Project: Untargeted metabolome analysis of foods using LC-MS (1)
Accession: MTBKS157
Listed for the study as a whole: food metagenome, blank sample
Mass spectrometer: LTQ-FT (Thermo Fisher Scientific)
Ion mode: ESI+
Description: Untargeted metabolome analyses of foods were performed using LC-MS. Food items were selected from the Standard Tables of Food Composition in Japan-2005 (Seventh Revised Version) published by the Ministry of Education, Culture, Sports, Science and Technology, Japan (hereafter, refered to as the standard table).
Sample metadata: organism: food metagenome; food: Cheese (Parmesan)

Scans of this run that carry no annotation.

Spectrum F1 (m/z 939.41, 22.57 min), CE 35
373.19; 7 / 533.25; 100 / 641.23; 23 / 681.50; 12 / 700.32; 4 / 718.49; 21 / 921.19; 100 / 921.86; 13.

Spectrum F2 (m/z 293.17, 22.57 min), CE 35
120.18; 5 / 132.10; 100 / 148.17; 7 / 150.01; 7 / 159.12; 5 / 166.87; 3 / 221.23; 5 / 237.30; 6 / 247.09; 20 / 252.03; 25 / 263.17; 4 / 270.69; 7 / 275.14; 5.

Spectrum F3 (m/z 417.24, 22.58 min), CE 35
157.16; 10 / 227.14; 5 / 241.17; 10 / 243.08; 4 / 269.13; 11 / 286.17; 45 / 287.20; 17 / 304.22; 100 / 358.25; 5 / 381.33; 5 / 399.50; 13 / 400.30; 93 / 407.95; 5.

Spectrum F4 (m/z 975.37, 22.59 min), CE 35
699.71; 21 / 759.42; 34 / 818.42; 90 / 846.38; 28 / 877.50; 32 / 949.77; 13 / 955.10; 21 / 957.55; 100.

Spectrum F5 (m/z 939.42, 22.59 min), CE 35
373.41; 4 / 479.29; 3 / 498.01; 3 / 499.10; 6 / 516.26; 8 / 522.00; 3 / 533.36; 66 / 567.55; 4 / 611.32; 5 / 641.29; 22 / 647.67; 6 / 664.27; 8 / 682.46; 19 / 700.24; 10 / 718.58; 7 / 736.29; 6 / 859.18; 3 / 903.26; 4 / 921.43; 100 / 922.92; 4.

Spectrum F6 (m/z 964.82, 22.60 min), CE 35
435.09; 41 / 668.07; 100 / 688.90; 21 / 803.23; 79 / 832.43; 61 / 947.54; 64.

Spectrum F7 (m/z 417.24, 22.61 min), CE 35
157.00; 11 / 226.26; 3 / 227.10; 5 / 241.22; 9 / 243.11; 4 / 269.13; 15 / 286.20; 35 / 287.23; 19 / 304.18; 100 / 358.27; 7 / 381.38; 5 / 399.26; 13 / 400.28; 90 / 408.04; 4.

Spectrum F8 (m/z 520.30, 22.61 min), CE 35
167.07; 4 / 224.14; 6 / 242.23; 30 / 243.13; 16 / 244.21; 13 / 260.13; 77 / 261.13; 63 / 262.08; 5 / 278.09; 100 / 279.19; 47 / 285.31; 9 / 305.83; 4 / 352.26; 6 / 353.37; 19 / 354.51; 3 / 358.99; 4 / 370.27; 71 / 371.31; 61 / 372.84; 5 / 407.41; 8 / 417.18; 19 / 430.17; 10 / 484.52; 6 / 485.31; 15 / 502.27; 29 / 503.45; 42 / 509.24; 3.

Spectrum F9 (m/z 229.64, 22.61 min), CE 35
114.04; 40 / 116.07; 40 / 127.07; 23 / 128.98; 19 / 131.08; 12 / 147.13; 26 / 156.13; 49 / 158.23; 25 / 166.13; 25 / 169.90; 11 / 173.12; 6 / 183.02; 17 / 185.90; 7 / 201.20; 21 / 210.96; 100 / 212.19; 30 / 213.59; 17.

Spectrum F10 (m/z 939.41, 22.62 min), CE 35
315.64; 5 / 369.83; 3 / 373.38; 5 / 454.19; 10 / 498.29; 5 / 533.30; 47 / 539.31; 9 / 561.68; 9 / 606.41; 6 / 611.70; 11 / 623.53; 18 / 624.40; 4 / 641.49; 29 / 664.31; 11 / 665.06; 7 / 682.41; 30 / 683.47; 10 / 700.13; 39 / 718.53; 18 / 736.35; 19 / 828.45; 12 / 879.37; 8 / 921.37; 100 / 922.06; 3.

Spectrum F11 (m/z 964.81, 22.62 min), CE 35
833.13; 100 / 917.39; 61 / 922.30; 55 / 957.89; 43.

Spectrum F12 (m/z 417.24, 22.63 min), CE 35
157.00; 8 / 227.16; 5 / 241.09; 10 / 243.21; 5 / 269.15; 13 / 286.21; 42 / 287.20; 19 / 304.20; 100 / 358.40; 7 / 381.28; 6 / 399.52; 10 / 400.37; 89 / 408.14; 3.

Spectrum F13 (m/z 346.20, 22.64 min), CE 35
132.05; 17 / 197.09; 5 / 212.07; 5 / 215.08; 100 / 229.30; 16 / 247.30; 38 / 283.39; 3 / 287.19; 4.

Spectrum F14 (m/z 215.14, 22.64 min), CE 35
116.04; 100 / 197.08; 33.

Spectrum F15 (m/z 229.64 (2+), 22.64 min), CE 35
83.68; 5 / 110.87; 6 / 113.95; 27 / 128.98; 17 / 129.96; 15 / 138.44; 7 / 146.97; 15 / 151.32; 6 / 155.07; 21 / 156.95; 44 / 165.95; 36 / 182.91; 100 / 184.06; 13 / 185.17; 26 / 192.67; 20 / 201.12; 18 / 202.14; 8 / 210.92; 92 / 212.02; 38.

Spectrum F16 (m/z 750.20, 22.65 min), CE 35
336.57; 10 / 471.22; 38 / 518.88; 62 / 520.50; 40 / 550.40; 10 / 575.80; 20 / 619.11; 49 / 654.79; 23 / 667.14; 76 / 668.72; 22 / 683.00; 21 / 683.89; 100 / 716.25; 14 / 718.55; 16 / 731.59; 19 / 733.29; 21.

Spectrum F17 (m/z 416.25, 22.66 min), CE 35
157.03; 10 / 173.17; 24 / 200.93; 7 / 208.12; 3 / 226.15; 5 / 227.20; 7 / 241.22; 9 / 243.11; 4 / 269.10; 13 / 286.17; 33 / 287.32; 13 / 304.29; 69 / 316.41; 12 / 358.23; 6 / 381.39; 7 / 389.90; 4 / 399.02; 20 / 400.34; 100 / 407.53; 44 / 408.34; 8.

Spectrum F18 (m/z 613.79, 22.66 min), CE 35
336.09; 100 / 339.38; 34 / 452.04; 28 / 550.43; 42 / 570.31; 28.

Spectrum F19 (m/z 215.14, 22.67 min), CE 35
116.00; 100 / 197.08; 41.

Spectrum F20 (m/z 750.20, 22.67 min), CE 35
372.91; 13 / 484.06; 33 / 619.24; 100.

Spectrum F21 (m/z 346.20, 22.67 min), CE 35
131.96; 23 / 187.13; 3 / 212.14; 4 / 215.09; 100 / 229.22; 9 / 247.09; 57 / 305.09; 4 / 311.13; 4 / 328.00; 12.

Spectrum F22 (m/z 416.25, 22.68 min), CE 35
157.12; 12 / 173.07; 10 / 201.09; 3 / 208.22; 3 / 227.18; 7 / 241.07; 7 / 243.01; 5 / 269.17; 15 / 286.26; 30 / 287.27; 22 / 304.24; 80 / 316.66; 10 / 374.32; 4 / 381.42; 3 / 382.35; 3 / 383.66; 4 / 398.73; 12 / 399.36; 9 / 400.37; 100 / 407.65; 13 / 408.47; 4.

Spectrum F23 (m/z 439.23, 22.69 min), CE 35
161.15; 6 / 179.07; 45 / 221.93; 4 / 273.23; 8 / 290.20; 83 / 291.08; 11 / 308.22; 32 / 309.35; 6 / 325.92; 8 / 372.87; 15 / 393.37; 5 / 397.40; 13 / 403.52; 14 / 404.54; 5 / 421.31; 4 / 422.36; 100.

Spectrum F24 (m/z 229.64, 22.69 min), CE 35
113.93; 41 / 119.72; 7 / 130.61; 15 / 147.25; 6 / 148.41; 20 / 151.16; 16 / 154.73; 12 / 156.12; 34 / 157.12; 55 / 165.16; 23 / 169.17; 17 / 170.68; 6 / 183.24; 25 / 184.92; 16 / 187.08; 26 / 202.07; 8 / 211.09; 100 / 212.14; 18 / 220.73; 14.

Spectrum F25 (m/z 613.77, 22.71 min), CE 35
263.96; 100 / 427.57; 48 / 499.34; 28.

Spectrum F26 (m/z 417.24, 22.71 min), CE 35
156.99; 9 / 158.00; 6 / 227.05; 7 / 228.15; 8 / 241.17; 5 / 242.22; 7 / 243.31; 5 / 269.28; 11 / 270.17; 13 / 271.19; 6 / 286.26; 13 / 287.29; 40 / 288.29; 23 / 289.32; 4 / 304.23; 31 / 305.22; 86 / 306.33; 27 / 359.26; 4 / 360.37; 5 / 382.33; 10 / 383.29; 4 / 400.51; 9 / 401.35; 100 / 402.39; 60.

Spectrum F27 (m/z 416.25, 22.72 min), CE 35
157.16; 5 / 173.06; 10 / 201.10; 4 / 226.38; 4 / 227.15; 3 / 241.12; 8 / 243.13; 3 / 261.10; 3 / 269.06; 12 / 286.14; 30 / 287.24; 22 / 304.22; 91 / 358.31; 6 / 381.42; 5 / 398.29; 3 / 399.14; 13 / 400.26; 100 / 407.73; 17.

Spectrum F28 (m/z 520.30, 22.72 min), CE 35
167.21; 8 / 197.29; 7 / 212.38; 4 / 213.19; 7 / 214.95; 4 / 225.22; 3 / 242.30; 15 / 243.13; 19 / 244.14; 11 / 260.18; 100 / 261.21; 55 / 262.12; 7 / 278.22; 83 / 279.24; 26 / 317.10; 3 / 352.40; 4 / 353.85; 8 / 370.28; 42 / 371.41; 63 / 380.11; 7 / 399.53; 6 / 400.39; 3 / 401.47; 4 / 406.12; 9 / 416.62; 7 / 443.26; 5 / 449.23; 4 / 453.85; 6 / 484.44; 8 / 485.40; 9 / 487.88; 6 / 501.16; 13 / 502.41; 47 / 503.40; 47 / 505.85; 15 / 512.07; 10.

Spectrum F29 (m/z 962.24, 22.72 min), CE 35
538.34; 48 / 554.33; 32 / 555.65; 73 / 558.20; 18 / 649.68; 29 / 666.82; 51 / 701.48; 44 / 757.37; 59 / 813.62; 31 / 818.39; 15 / 829.55; 65 / 839.44; 100 / 846.43; 36 / 900.74; 47 / 945.33; 59.

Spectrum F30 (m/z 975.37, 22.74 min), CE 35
438.88; 38 / 501.38; 71 / 693.20; 46 / 910.03; 100.
